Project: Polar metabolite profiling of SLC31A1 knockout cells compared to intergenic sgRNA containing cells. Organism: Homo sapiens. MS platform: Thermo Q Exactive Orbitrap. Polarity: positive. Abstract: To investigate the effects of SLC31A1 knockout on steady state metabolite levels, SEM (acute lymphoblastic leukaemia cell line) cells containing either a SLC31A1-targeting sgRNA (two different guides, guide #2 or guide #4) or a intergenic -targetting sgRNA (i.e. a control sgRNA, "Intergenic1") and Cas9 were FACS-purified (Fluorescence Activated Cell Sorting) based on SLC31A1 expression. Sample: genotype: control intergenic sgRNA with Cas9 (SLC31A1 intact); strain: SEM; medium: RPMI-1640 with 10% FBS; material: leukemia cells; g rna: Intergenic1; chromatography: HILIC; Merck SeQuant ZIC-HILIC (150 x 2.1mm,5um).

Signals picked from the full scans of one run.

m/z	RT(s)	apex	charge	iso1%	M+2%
233.065	630	2.8e5	-	-	-
218.066	630	2.7e5	-	-	-
255.008	630	2.0e5	-	-	-
201.087	630	1.1e5	-	-	-
681.481	630	1.1e5	-	-	-
192.050	631	3.0e5	-	-	-
254.087	631	2.9e5	-	-	-
272.076	631	2.6e5	-	-	-
257.077	631	2.5e5	-	-	-
224.076	631	1.7e5	-	-	-
347.167	631	1.2e5	-	-	-
247.044	631	1.2e5	-	-	-
233.027	632	4.4e5	-	-	-
191.066	632	2.6e5	-	-	-
235.092	632	2.4e5	-	-	-
187.071	632	2.3e5	-	-	-
277.139	632	2.3e5	-	-	-
170.045	632	1.7e5	-	-	-
332.097	632	1.1e5	-	-	-
227.066	632	1.1e5	-	-	-
210.061	633	4.5e5	-	-	-
317.047	633	2.8e5	-	-	-
270.058	633	2.7e5	-	-	-
212.056	633	2.3e5	-	-	-
275.037	633	2.2e5	-	-	-
365.068	633	1.7e5	-	-	-
74.060	633	1.4e5	-	-	-
248.076	634	7.0e5	1	14	-
146.980	634	5.3e5	-	-	-
241.031	634	2.6e5	-	-	-
289.053	634	2.2e5	-	-	-
182.045	634	1.4e5	-	-	-
868.135	634	1.4e5	-	-	-
112.039	634	1.3e5	-	-	-
226.180	634	1.3e5	-	-	-
232.045	634	1.1e5	-	-	-
164.055	635	1.1e6	-	-	-
212.087	635	3.2e5	-	-	-
206.066	635	3.2e5	-	-	-
271.027	635	2.5e5	-	-	-
